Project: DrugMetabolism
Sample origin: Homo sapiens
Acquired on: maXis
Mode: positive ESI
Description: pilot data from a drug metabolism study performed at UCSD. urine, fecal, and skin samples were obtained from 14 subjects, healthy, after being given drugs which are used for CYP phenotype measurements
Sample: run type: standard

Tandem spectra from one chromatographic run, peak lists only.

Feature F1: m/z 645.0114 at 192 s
179.0441 = 58 / 240.9598 = 68 / 278.9728 = 63 / 447.8583 = 51 / 494.8834 = 46 / 502.9600 = 58 / 530.0099 = 54 / 538.0382 = 66 / 556.9371 = 58 / 645.0082 = 100

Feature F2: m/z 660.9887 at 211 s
82.9438 = 85 / 90.9734 = 98 / 135.0040 = 80 / 209.0743 = 78 / 538.7914 = 90 / 572.8478 = 78 / 598.9750 = 93 / 599.8157 = 82 / 614.6579 = 97 / 658.7493 = 100

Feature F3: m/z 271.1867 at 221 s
88.0730 = 33 / 142.0574 = 33 / 147.1223 = 33 / 256.2610 = 100 / 271.1903 = 57

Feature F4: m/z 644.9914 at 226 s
151.0111 = 63 / 208.8509 = 100 / 273.1723 = 76 / 283.1127 = 59 / 290.8740 = 78 / 360.8669 = 83 / 521.2700 = 74 / 524.9039 = 85 / 533.0002 = 78 / 565.9244 = 70

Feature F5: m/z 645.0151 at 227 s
190.0398 = 41 / 332.9458 = 46 / 421.8846 = 41 / 446.1746 = 33 / 478.9899 = 36 / 486.7723 = 38 / 492.8766 = 38 / 522.6925 = 46 / 524.7004 = 38 / 645.0082 = 100

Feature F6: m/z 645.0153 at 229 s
82.9437 = 52 / 106.0052 = 47 / 260.9825 = 64 / 304.9070 = 59 / 386.9879 = 50 / 445.0078 = 53 / 470.9384 = 79 / 516.9949 = 55 / 587.0298 = 67 / 645.0134 = 100

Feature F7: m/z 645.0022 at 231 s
80.9457 = 62 / 400.8659 = 62 / 421.0049 = 91 / 483.0212 = 64 / 562.9246 = 58 / 582.8882 = 89 / 594.0206 = 76 / 602.7973 = 64 / 618.6907 = 91 / 645.0063 = 100

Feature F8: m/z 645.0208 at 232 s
80.9458 = 35 / 210.2650 = 100 / 360.9099 = 38 / 423.2200 = 35 / 436.1682 = 42 / 472.9496 = 37 / 488.3206 = 40 / 490.6590 = 32 / 528.9073 = 38 / 635.4727 = 41

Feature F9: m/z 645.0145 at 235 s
140.9032 = 100 / 208.1376 = 73 / 333.1130 = 59 / 506.7924 = 49 / 518.7382 = 61 / 528.7783 = 57 / 531.0951 = 47 / 588.6709 = 61 / 603.9294 = 67 / 605.7504 = 55

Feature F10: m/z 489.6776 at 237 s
268.0946 = 15 / 280.0633 = 5 / 298.0739 = 4 / 319.0942 = 5 / 328.1005 = 11 / 333.1112 = 39 / 334.1140 = 4 / 342.1162 = 71 / 343.1187 = 8 / 489.6779 = 100

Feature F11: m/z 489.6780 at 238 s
268.0954 = 24 / 298.0738 = 5 / 314.0837 = 5 / 319.0951 = 8 / 328.0990 = 23 / 333.1115 = 40 / 334.1120 = 6 / 342.1161 = 98 / 343.1182 = 11 / 489.6771 = 100

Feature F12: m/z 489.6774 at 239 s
268.0944 = 17 / 314.0797 = 11 / 319.0955 = 14 / 328.0948 = 17 / 333.1115 = 35 / 342.1132 = 48 / 343.1283 = 13 / 388.1121 = 10 / 487.0489 = 11 / 489.6781 = 100

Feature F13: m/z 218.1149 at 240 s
134.9549 = 21 / 184.1267 = 21 / 186.0490 = 33 / 190.0379 = 30 / 204.0665 = 41 / 215.0689 = 76 / 218.1186 = 100

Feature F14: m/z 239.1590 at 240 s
98.0586 = 6 / 180.8113 = 6 / 183.8675 = 4 / 184.1115 = 12 / 204.0639 = 16 / 206.0663 = 18 / 207.2246 = 11 / 215.0675 = 100 / 216.0754 = 11

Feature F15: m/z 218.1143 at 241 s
170.9812 = 12 / 183.1000 = 13 / 184.1114 = 12 / 189.1108 = 12 / 190.0853 = 13 / 190.1184 = 14 / 204.0638 = 33 / 213.9858 = 13 / 215.0729 = 17 / 218.1156 = 100

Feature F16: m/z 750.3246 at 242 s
83.0144 = 3 / 336.1187 = 100 / 337.1261 = 23 / 437.1926 = 28 / 550.5936 = 3 / 597.8442 = 3 / 628.7959 = 3 / 712.9284 = 2 / 742.7011 = 3 / 750.3190 = 3

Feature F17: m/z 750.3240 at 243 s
336.1216 = 100 / 337.1306 = 34 / 403.7903 = 9 / 404.8707 = 10 / 437.2002 = 19 / 438.2058 = 24 / 596.7623 = 9 / 628.8963 = 12 / 652.8912 = 10 / 731.7960 = 10

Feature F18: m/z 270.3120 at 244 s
83.0210 = 6 / 97.1000 = 6 / 99.9772 = 5 / 157.0804 = 8 / 186.2189 = 10 / 195.0104 = 8 / 210.1052 = 6 / 213.1087 = 13 / 270.3127 = 100

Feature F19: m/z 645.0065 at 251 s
330.9332 = 72 / 366.9903 = 91 / 374.9382 = 55 / 423.1287 = 55 / 513.0297 = 70 / 536.6843 = 64 / 561.1757 = 72 / 576.2167 = 55 / 576.9820 = 60 / 645.0074 = 100

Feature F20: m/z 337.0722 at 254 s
82.9447 = 76 / 105.0360 = 69 / 157.0450 = 80 / 200.9726 = 69 / 210.1212 = 100 / 236.9679 = 76 / 252.1787 = 69 / 306.1498 = 69 / 334.8234 = 69 / 335.3065 = 76

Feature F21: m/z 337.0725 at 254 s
200.8855 = 10 / 249.1862 = 16 / 273.8457 = 10 / 274.8983 = 8 / 292.9056 = 11 / 296.2878 = 6 / 299.0915 = 8 / 304.0181 = 12 / 313.0160 = 16 / 337.0735 = 100

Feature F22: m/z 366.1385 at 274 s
238.8088 = 100 / 267.0495 = 55 / 296.9005 = 38

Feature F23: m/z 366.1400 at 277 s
182.9118 = 61 / 260.8608 = 28 / 278.8815 = 31 / 279.0457 = 39 / 306.9457 = 30 / 322.0141 = 42 / 322.8333 = 31 / 342.2986 = 35 / 364.2447 = 41 / 366.1411 = 100

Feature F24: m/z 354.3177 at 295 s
75.0264 = 16 / 115.0609 = 14 / 158.9608 = 11 / 285.2489 = 13 / 313.2909 = 40 / 314.3004 = 12 / 315.1974 = 13 / 331.3032 = 100 / 332.3055 = 39 / 354.3181 = 20

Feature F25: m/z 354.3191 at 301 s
78.0026 = 11 / 113.0740 = 14 / 117.0749 = 21 / 147.0802 = 27 / 295.2817 = 23 / 313.2871 = 20 / 314.2921 = 15 / 331.3000 = 100 / 332.3014 = 27 / 333.2961 = 15

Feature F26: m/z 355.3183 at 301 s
99.1196 = 14 / 101.0435 = 11 / 117.0711 = 18 / 131.0845 = 31 / 295.2840 = 19 / 313.2892 = 67 / 314.2891 = 19 / 331.3002 = 100 / 332.3046 = 98 / 353.2725 = 15

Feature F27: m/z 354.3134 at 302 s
77.0095 = 12 / 117.0739 = 13 / 127.0894 = 23 / 131.0912 = 16 / 161.1011 = 20 / 295.2802 = 21 / 313.2951 = 51 / 331.3012 = 100 / 332.3030 = 39 / 349.3085 = 24

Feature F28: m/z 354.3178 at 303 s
107.0502 = 10 / 117.0706 = 31 / 237.1858 = 10 / 295.3026 = 13 / 313.2916 = 53 / 331.2671 = 9 / 331.3012 = 100 / 332.3051 = 28 / 333.3105 = 16 / 354.3192 = 28

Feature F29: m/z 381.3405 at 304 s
143.0796 = 82 / 190.8498 = 49 / 199.0645 = 71 / 223.1342 = 64 / 225.1459 = 100 / 254.0214 = 84 / 278.8078 = 51 / 297.1358 = 60 / 361.2159 = 44 / 379.1451 = 67

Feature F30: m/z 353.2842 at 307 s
89.0309 = 11 / 129.0725 = 16 / 131.0868 = 23 / 147.0851 = 17 / 295.2746 = 19 / 311.2797 = 17 / 313.2922 = 47 / 331.3058 = 100 / 332.2940 = 14 / 353.2792 = 17

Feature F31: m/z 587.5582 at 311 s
259.0178 = 74 / 341.3625 = 51 / 394.8206 = 60 / 404.7488 = 56 / 428.7255 = 88 / 453.1253 = 100 / 454.9288 = 63 / 487.1629 = 53 / 531.2645 = 79 / 544.8193 = 67

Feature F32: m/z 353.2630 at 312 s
103.0550 = 14 / 113.0817 = 11 / 139.1453 = 12 / 147.0814 = 30 / 149.0961 = 17 / 313.2913 = 52 / 331.3023 = 73 / 332.3038 = 15 / 333.3047 = 19 / 353.2648 = 100

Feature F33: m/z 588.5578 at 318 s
134.9995 = 11 / 244.8414 = 11 / 257.0750 = 16 / 310.3148 = 9 / 360.8420 = 9 / 382.7607 = 9 / 411.7409 = 8 / 505.8329 = 11 / 555.4173 = 8 / 588.5518 = 100

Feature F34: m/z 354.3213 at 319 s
77.0031 = 17 / 117.0715 = 12 / 129.0706 = 12 / 295.2846 = 11 / 313.2911 = 40 / 314.2965 = 13 / 331.3023 = 100 / 332.3083 = 41 / 333.2914 = 12 / 354.3200 = 35

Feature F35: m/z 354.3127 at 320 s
80.9493 = 12 / 95.0173 = 12 / 129.9919 = 10 / 131.0859 = 11 / 147.0813 = 14 / 295.2767 = 10 / 313.2919 = 41 / 331.3009 = 100 / 332.3022 = 28 / 333.2973 = 10

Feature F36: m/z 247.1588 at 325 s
124.0846 = 100 / 148.0823 = 12 / 165.1073 = 11 / 187.9629 = 9 / 189.1102 = 12 / 212.1364 = 8 / 225.0913 = 9

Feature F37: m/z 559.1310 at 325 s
82.9467 = 4 / 149.0606 = 5 / 290.8885 = 4 / 293.2196 = 4 / 307.8708 = 5 / 357.0725 = 6 / 358.0901 = 5 / 442.8225 = 6 / 557.3511 = 6 / 559.1330 = 100

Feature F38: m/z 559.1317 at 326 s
107.9650 = 4 / 303.2064 = 3 / 356.0766 = 3 / 359.0508 = 3 / 371.1018 = 3 / 373.0976 = 4 / 374.0974 = 3 / 375.0993 = 3 / 557.3723 = 3 / 559.1318 = 100

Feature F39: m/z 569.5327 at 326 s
137.0527 = 9 / 283.2769 = 16 / 310.3140 = 7 / 311.3122 = 8 / 327.3304 = 11 / 328.3378 = 16 / 551.5315 = 13 / 566.5685 = 9 / 567.6061 = 8 / 569.5315 = 100

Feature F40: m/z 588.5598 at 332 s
140.0723 = 12 / 323.9283 = 8 / 393.7465 = 11 / 393.9421 = 8 / 404.7601 = 10 / 417.2511 = 8 / 445.2455 = 10 / 519.8090 = 8 / 531.3470 = 9 / 588.5544 = 100

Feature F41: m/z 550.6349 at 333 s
196.8600 = 8 / 207.0408 = 10 / 220.8642 = 9 / 284.8576 = 9 / 298.3367 = 7 / 346.1501 = 8 / 382.3106 = 8 / 478.7554 = 10 / 482.2791 = 8 / 550.6297 = 100

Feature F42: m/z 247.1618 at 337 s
124.0860 = 100 / 148.0835 = 11 / 213.0152 = 4 / 221.1478 = 9 / 237.0937 = 8 / 247.1596 = 16

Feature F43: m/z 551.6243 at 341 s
125.0498 = 20 / 298.3363 = 16 / 379.7732 = 16 / 381.3438 = 20 / 400.0641 = 18 / 495.2505 = 15 / 527.2944 = 14 / 549.2707 = 13 / 549.3625 = 17 / 551.6269 = 100

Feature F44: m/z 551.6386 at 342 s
90.9739 = 83 / 107.9651 = 54 / 199.1271 = 58 / 218.8447 = 54 / 223.0914 = 100 / 223.8811 = 56 / 230.9839 = 63 / 298.3492 = 67 / 354.9699 = 62 / 385.0020 = 71

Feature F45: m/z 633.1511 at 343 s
299.0609 = 5 / 357.0650 = 6 / 371.0993 = 4 / 373.0989 = 11 / 374.0973 = 5 / 386.8631 = 3 / 446.1567 = 3 / 465.8812 = 3 / 588.9207 = 3 / 633.1494 = 100

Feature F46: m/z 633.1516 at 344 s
224.0618 = 3 / 268.9991 = 2 / 297.0775 = 4 / 355.0631 = 3 / 357.0642 = 8 / 371.0978 = 2 / 372.1026 = 6 / 373.0997 = 8 / 374.0951 = 3 / 633.1499 = 100

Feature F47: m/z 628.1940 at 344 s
223.0637 = 52 / 225.0410 = 14 / 281.0495 = 14 / 355.0686 = 100 / 356.0702 = 45 / 357.0688 = 16 / 371.1003 = 77 / 372.1013 = 29 / 373.0937 = 15 / 445.1151 = 15

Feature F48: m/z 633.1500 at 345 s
223.0627 = 6 / 301.0751 = 4 / 355.0684 = 7 / 357.0633 = 11 / 371.0957 = 5 / 373.0982 = 5 / 373.1229 = 4 / 584.1738 = 4 / 631.4554 = 4 / 633.1510 = 100

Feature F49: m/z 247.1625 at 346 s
108.0822 = 10 / 124.0852 = 100 / 125.0823 = 11 / 162.9087 = 8 / 165.1110 = 8 / 176.8568 = 7 / 189.1136 = 7 / 206.0778 = 8 / 221.1516 = 11 / 247.1664 = 9

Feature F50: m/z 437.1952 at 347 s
163.0708 = 9 / 197.0790 = 8 / 209.1534 = 10 / 268.9966 = 6 / 269.0909 = 7 / 317.1318 = 10 / 319.2764 = 10 / 389.7750 = 8 / 435.1892 = 6 / 437.1921 = 100

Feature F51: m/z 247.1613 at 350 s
124.0856 = 100 / 125.0891 = 17 / 148.0841 = 11 / 176.1193 = 6 / 189.1111 = 4 / 206.1354 = 4 / 207.1151 = 5 / 212.1441 = 4 / 218.8898 = 5 / 247.1648 = 9

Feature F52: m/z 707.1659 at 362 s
133.9825 = 6 / 182.0566 = 6 / 184.8883 = 9 / 223.0582 = 6 / 225.0845 = 6 / 300.8031 = 6 / 371.1082 = 6 / 437.8299 = 6 / 644.0019 = 9 / 707.1695 = 100

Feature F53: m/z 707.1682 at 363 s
223.0657 = 4 / 251.2354 = 2 / 285.2685 = 2 / 299.0587 = 2 / 355.0772 = 2 / 356.0733 = 2 / 357.0688 = 2 / 371.1015 = 3 / 373.0857 = 2 / 707.1669 = 100

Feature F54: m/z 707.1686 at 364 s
301.0612 = 2 / 355.0720 = 2 / 356.0705 = 3 / 357.0638 = 3 / 371.1057 = 2 / 372.0992 = 3 / 373.1003 = 2 / 431.0838 = 2 / 447.1276 = 2 / 707.1696 = 100

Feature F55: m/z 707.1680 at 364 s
185.0723 = 3 / 219.8947 = 2 / 280.8944 = 3 / 305.7667 = 2 / 372.1074 = 2 / 446.6565 = 3 / 483.8213 = 2 / 588.5609 = 2 / 591.6277 = 3 / 707.1719 = 100

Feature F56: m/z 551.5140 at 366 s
167.0331 = 37 / 268.8562 = 36 / 282.2781 = 100 / 299.2981 = 40 / 329.0956 = 35 / 434.1102 = 35 / 524.2031 = 35 / 548.5895 = 44 / 549.5931 = 35 / 551.5177 = 62

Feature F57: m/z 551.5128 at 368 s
80.9486 = 62 / 158.9841 = 83 / 190.8976 = 81 / 282.2749 = 100 / 283.2858 = 89 / 301.9736 = 100 / 313.2906 = 79 / 402.7437 = 60 / 507.3104 = 77 / 549.4255 = 79

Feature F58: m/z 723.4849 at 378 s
80.9483 = 7 / 495.2579 = 6 / 551.3184 = 7 / 607.3918 = 11 / 663.4686 = 18 / 664.4632 = 11 / 665.4746 = 5 / 685.4352 = 100 / 686.4348 = 22 / 687.4449 = 5

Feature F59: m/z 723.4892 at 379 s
439.2023 = 9 / 495.2678 = 9 / 551.3271 = 11 / 607.3897 = 12 / 608.3992 = 5 / 663.4573 = 27 / 664.4639 = 13 / 665.4562 = 6 / 685.4372 = 100 / 686.4376 = 42

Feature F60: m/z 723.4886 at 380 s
495.2633 = 5 / 551.3292 = 5 / 552.3315 = 5 / 607.3969 = 9 / 608.3941 = 6 / 663.4531 = 32 / 664.4521 = 12 / 685.4377 = 100 / 686.4358 = 33 / 687.4395 = 6

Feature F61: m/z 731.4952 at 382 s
107.9637 = 9 / 361.2235 = 9 / 400.9932 = 9 / 433.8048 = 9 / 437.1865 = 14 / 505.6815 = 11 / 685.4327 = 15 / 686.4324 = 48 / 687.3794 = 11 / 687.4407 = 100

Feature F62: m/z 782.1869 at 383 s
80.9479 = 10 / 124.0855 = 24 / 225.0584 = 7 / 351.9567 = 7 / 371.0819 = 8 / 448.1158 = 10 / 478.0765 = 7 / 663.4593 = 10 / 664.4672 = 8 / 782.1870 = 100

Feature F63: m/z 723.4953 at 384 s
495.2633 = 10 / 551.3285 = 13 / 607.3877 = 16 / 608.3951 = 8 / 663.4542 = 22 / 664.4608 = 7 / 664.4762 = 7 / 685.4354 = 100 / 686.4424 = 31 / 687.4395 = 14

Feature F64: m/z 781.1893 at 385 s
285.0060 = 3 / 355.0717 = 4 / 356.0695 = 4 / 357.0662 = 8 / 371.0992 = 6 / 372.0929 = 3 / 374.1027 = 4 / 430.0862 = 5 / 447.1157 = 3 / 781.1898 = 100

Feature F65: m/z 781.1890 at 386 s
116.1053 = 6 / 167.0470 = 4 / 299.0677 = 5 / 301.8365 = 4 / 342.0257 = 4 / 359.0263 = 5 / 372.0985 = 5 / 429.0819 = 6 / 447.1238 = 5 / 781.1873 = 100

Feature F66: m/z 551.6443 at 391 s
80.9471 = 100 / 165.9221 = 63 / 210.9926 = 67 / 277.2536 = 65 / 280.8064 = 47 / 379.2975 = 55 / 393.8152 = 80 / 407.0134 = 63 / 453.9467 = 49 / 468.6987 = 59

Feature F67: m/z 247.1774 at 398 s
80.9470 = 17 / 124.0850 = 100 / 165.1109 = 10 / 206.1511 = 6 / 235.8941 = 4

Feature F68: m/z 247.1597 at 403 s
80.9486 = 17 / 124.0859 = 100 / 125.0870 = 11 / 148.0865 = 7 / 162.9054 = 4 / 165.1092 = 6 / 189.1097 = 5 / 190.9783 = 6 / 206.1422 = 6

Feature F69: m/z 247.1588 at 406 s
90.9765 = 7 / 123.9459 = 5 / 124.0864 = 100 / 125.0902 = 13 / 135.9671 = 4 / 165.1162 = 12 / 189.1143 = 12 / 204.8672 = 7 / 206.1404 = 6 / 223.0032 = 7

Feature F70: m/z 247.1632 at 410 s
124.0857 = 100 / 125.0864 = 10 / 158.9863 = 6 / 166.1206 = 10 / 175.9122 = 6 / 205.9634 = 9 / 206.1347 = 10 / 214.8749 = 6 / 217.8859 = 7 / 247.1625 = 4

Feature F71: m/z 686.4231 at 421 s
98.0315 = 57 / 265.9989 = 58 / 274.8714 = 52 / 283.8356 = 55 / 396.9912 = 52 / 430.7555 = 61 / 437.1889 = 100 / 530.7082 = 66 / 684.5375 = 60 / 684.9201 = 61

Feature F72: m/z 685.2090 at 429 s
90.9761 = 58 / 226.9503 = 61 / 234.8867 = 32 / 239.0929 = 70 / 355.0756 = 100 / 360.0266 = 35 / 361.0369 = 32 / 402.2621 = 32 / 519.2735 = 32 / 521.9155 = 41

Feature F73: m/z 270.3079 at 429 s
82.9418 = 100 / 186.2157 = 38 / 205.0722 = 60 / 230.7952 = 37 / 254.2422 = 71 / 255.1944 = 65 / 268.2579 = 42

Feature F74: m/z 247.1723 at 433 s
80.9471 = 17 / 124.0859 = 100 / 125.0901 = 16 / 148.0876 = 5 / 149.0862 = 4 / 164.9594 = 4 / 165.1125 = 9 / 189.1069 = 5 / 206.1429 = 11 / 230.1284 = 4

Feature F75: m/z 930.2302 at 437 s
302.0503 = 16 / 322.8163 = 13 / 342.8591 = 13 / 343.0145 = 17 / 410.9303 = 14 / 446.1162 = 20 / 699.0543 = 13 / 927.3085 = 16 / 927.3982 = 18 / 930.2291 = 100

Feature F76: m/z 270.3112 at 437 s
80.9485 = 82 / 192.8609 = 82 / 210.0664 = 100 / 228.1126 = 62

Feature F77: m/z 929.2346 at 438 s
227.0305 = 15 / 355.0718 = 13 / 373.1022 = 14 / 431.0860 = 17 / 446.1225 = 15 / 447.1281 = 18 / 592.8428 = 13 / 926.2521 = 16 / 927.6262 = 17 / 929.2314 = 100

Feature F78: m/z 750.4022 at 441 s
243.9444 = 15 / 269.0901 = 15 / 341.0196 = 14 / 368.9827 = 14 / 614.8477 = 14 / 693.3565 = 21 / 709.3856 = 100 / 710.3798 = 42 / 711.3770 = 31 / 712.3777 = 19

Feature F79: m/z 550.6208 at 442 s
80.9474 = 100 / 90.9745 = 44 / 158.9592 = 73 / 267.0928 = 51 / 348.8369 = 53 / 366.9894 = 45 / 374.8964 = 44 / 423.7457 = 44 / 434.7845 = 47 / 548.5161 = 51

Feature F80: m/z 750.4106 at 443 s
158.9640 = 13 / 175.0284 = 10 / 216.9221 = 11 / 306.9177 = 9 / 693.3444 = 9 / 695.3490 = 12 / 709.3842 = 100 / 710.3797 = 36 / 711.3936 = 44 / 712.3708 = 13

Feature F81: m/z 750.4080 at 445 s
216.9179 = 31 / 286.8978 = 15 / 317.0341 = 16 / 387.2067 = 28 / 693.3515 = 39 / 694.3607 = 20 / 709.3823 = 100 / 710.3820 = 58 / 711.3842 = 69 / 712.3749 = 28

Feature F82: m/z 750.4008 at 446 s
200.9519 = 14 / 216.9198 = 28 / 447.1369 = 13 / 471.1552 = 15 / 505.1880 = 13 / 693.3628 = 20 / 709.3854 = 100 / 710.3790 = 79 / 711.3780 = 66 / 712.3811 = 28

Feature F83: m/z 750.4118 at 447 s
216.9183 = 15 / 226.9495 = 10 / 312.3428 = 10 / 409.2354 = 9 / 693.3472 = 13 / 694.3726 = 8 / 709.3797 = 100 / 710.3828 = 27 / 711.3935 = 30 / 712.3900 = 16
